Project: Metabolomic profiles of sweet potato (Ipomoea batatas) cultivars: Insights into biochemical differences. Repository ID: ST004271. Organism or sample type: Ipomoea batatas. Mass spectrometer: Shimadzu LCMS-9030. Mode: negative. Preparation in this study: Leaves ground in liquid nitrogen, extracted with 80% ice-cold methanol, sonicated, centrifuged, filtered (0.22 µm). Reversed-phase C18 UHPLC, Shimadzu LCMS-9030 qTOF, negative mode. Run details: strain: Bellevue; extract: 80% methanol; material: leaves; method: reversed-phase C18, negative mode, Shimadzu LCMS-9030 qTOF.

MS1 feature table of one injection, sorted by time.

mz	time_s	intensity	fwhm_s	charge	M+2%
832.6178	599	2.0e3	11	-	-
824.5885	600	1.0e3	10	-	-
918.5648	600	1.5e3	13	-	-
614.4110	600	1.3e3	7	-	-
623.4453	601	1.8e3	9	-	-
822.5888	601	1.5e3	16	-	-
612.4136	602	3.2e3	8	-	-
613.4083	602	3.2e3	8	-	-
545.2874	605	1.2e3	10	-	-
479.3056	605	1.0e3	8	-	-
981.7581	606	1.9e3	4	-	-
982.7792	606	1.0e3	3	-	-
982.7620	607	3.0e3	1	-	-
985.5944	607	1.0e3	8	-	-
478.3030	607	3.4e3	14	-	-
983.7089	607	1.4e3	1	-	-
983.7493	608	1.1e3	2	-	-
982.8037	608	1.9e3	3	1	-
975.5576	608	1.5e3	7	-	-
981.7973	609	1.9e3	5	-	-
703.3565	609	1.9e3	7	1	-
983.7696	609	1.4e3	3	-	-
999.5741	609	1.2e3	6	-	-
937.5826	609	2.2e3	8	-	-
998.5724	609	1.6e3	7	-	-
982.7335	610	1.0e3	3	-	-
983.7858	610	1.3e3	1	-	-
982.7809	611	1.7e3	1	-	-
587.3306	611	1.4e3	8	-	-
982.7417	611	1.1e3	2	1	-
981.7567	611	1.7e3	2	-	-
621.3073	612	9.8e2	7	-	-
981.7360	612	1.1e3	3	-	-
586.3322	612	2.5e3	10	-	-
982.7596	612	1.5e3	4	-	-
713.5150	613	1.1e3	5	-	-
850.6203	614	3.1e3	13	-	-
861.6528	615	2.0e3	13	-	-
946.5957	615	2.3e3	12	1	-
860.6491	615	3.6e3	16	-	-
814.6437	615	2.4e3	14	1	-
459.3488	615	1.7e3	6	-	-
851.6241	615	1.7e3	13	1	42
446.3773	616	1.6e3	7	-	-
982.7461	617	1.0e3	1	-	-
712.6889	618	1.7e3	1	-	-
761.5536	619	2.2e3	14	-	-
816.5029	619	1.7e3	11	-	-
812.4641	620	2.0e3	15	-	-
776.5383	620	1.9e3	13	1	-
810.5165	620	3.2e3	15	1	-
813.4676	620	1.4e3	13	-	-
752.5194	621	1.9e3	12	-	-
775.5347	621	3.6e3	15	-	-
830.4744	621	2.4e3	15	-	-
842.4969	621	1.6e3	14	1	-
802.5692	621	1.5e3	12	1	-
832.5079	622	2.4e3	58	-	-
759.7306	623	1.4e3	6	-	-
712.7041	623	1.3e3	2	-	-
748.7012	623	1.1e3	10	-	-
759.6905	623	1.7e3	3	-	-
715.5476	625	9.4e2	12	-	-
759.7157	625	1.6e3	2	-	-
844.6610	625	1.2e3	4	-	-
759.6726	626	9.6e2	1	-	-
712.6701	626	1.1e3	2	-	-
817.5107	630	1.6e3	10	1	-
758.6942	633	1.3e3	2	-	-
809.4996	634	1.8e3	8	-	-
821.5340	636	1.1e3	7	-	-
751.4549	637	1.0e3	38	-	-
311.2019	640	1.5e3	38	-	-
713.5275	641	2.4e3	2	-	-
433.3458	642	2.3e3	19	-	-
713.5148	643	1.6e3	25	-	-
789.5180	644	1.8e3	8	1	-
840.5043	646	1.1e3	26	-	-
687.4917	646	9.6e2	25	-	-
503.3148	647	1.3e3	12	-	-
987.6291	647	1.9e3	13	1	-
839.5007	647	1.8e3	26	-	-
441.3375	648	1.4e3	4	1	-
841.5126	648	1.1e3	8	-	-
834.5237	651	2.5e3	37	-	-
383.3536	655	2.2e3	9	1	-
784.5602	655	1.3e3	8	-	-
687.4913	656	1.1e3	9	-	-
835.5278	657	1.0e3	36	-	-
774.5318	657	9.6e2	7	-	-
767.5332	658	9.9e2	11	-	-
819.5284	659	3.7e3	8	-	-
734.4788	659	1.9e3	17	-	-
735.4826	659	1.1e3	11	-	-
809.5002	659	1.0e3	6	-	-
820.5319	660	2.0e3	8	-	-
714.5159	660	1.1e3	21	-	-
686.4856	660	2.4e3	33	-	-
975.5681	660	1.1e3	7	-	-
985.6051	662	1.7e3	8	-	-
734.5202	662	1.7e3	8	-	-
744.5562	662	1.2e3	8	-	-
829.4985	662	1.5e3	8	-	-
760.5574	662	1.3e3	8	-	-
973.5681	663	1.9e3	8	1	-
937.5923	663	1.4e3	9	-	-
732.5206	663	3.7e3	8	-	-
743.5528	663	3.7e3	9	-	-
828.4956	663	2.8e3	7	-	-
733.5237	664	1.7e3	7	-	-
669.4520	664	1.1e3	15	-	-
696.5438	665	1.4e3	9	-	-
134.8943	674	1.2e3	11	-	-
172.8306	678	1.1e3	18	-	-
174.9560	687	2.1e3	17	-	-
170.8331	689	1.3e3	7	-	-
162.8389	693	1.2e3	8	-	-
160.8418	695	1.2e3	11	-	-
221.9469	697	1.1e3	15	-	-
170.8707	697	9.8e2	12	-	-
338.8735	697	1.0e3	3	-	-
320.8864	699	1.4e3	17	-	-
258.9160	700	1.3e3	26	-	-
472.8340	701	1.0e3	18	-	-
312.8523	701	1.3e3	16	-	-
338.8690	702	1.7e3	5	-	-
322.8799	703	2.3e3	14	-	-
316.8019	703	1.0e3	15	-	-
180.8995	703	2.0e3	23	-	-
498.7849	705	1.3e3	13	-	-
134.8650	705	1.1e3	16	-	-
484.8037	705	1.1e3	15	-	-
310.8639	705	1.1e3	23	-	-
410.8042	706	2.0e3	17	-	-
264.8745	706	1.5e3	20	-	-
328.8324	706	1.3e3	3	-	-
300.8326	706	1.1e3	18	-	-
456.7565	706	1.1e3	15	-	-
262.8585	707	2.3e3	17	-	-
492.7720	707	1.2e3	18	-	-
326.8305	707	2.3e3	17	-	-
476.7767	707	1.1e3	17	-	-
306.8685	707	1.3e3	14	-	-
342.8210	707	1.7e3	20	-	-
102.9484	707	1.2e3	11	-	-
252.8299	708	1.3e3	10	-	-
470.8266	708	1.1e3	15	-	-
136.9095	708	1.1e3	28	-	-
340.8361	708	2.4e3	23	-	-
554.7204	709	1.9e3	12	-	-
335.8626	709	9.8e2	16	-	-
386.8420	709	2.4e3	21	-	-
414.7548	709	1.4e3	11	-	-
376.8513	709	9.8e2	20	-	-
298.8352	709	2.5e3	17	-	-
395.7824	710	1.0e3	12	-	-
424.7843	710	2.4e3	16	-	-
328.8291	711	1.1e3	18	-	-
396.7891	712	1.5e3	17	-	-
307.8570	714	2.1e3	29	-	-
240.9104	714	1.1e3	6	-	-
424.8187	715	1.1e3	13	-	-
132.8674	716	1.1e3	5	-	-
196.8874	719	1.7e3	25	-	-
338.8621	720	9.7e2	4	-	-
196.8921	729	1.3e3	2	-	-
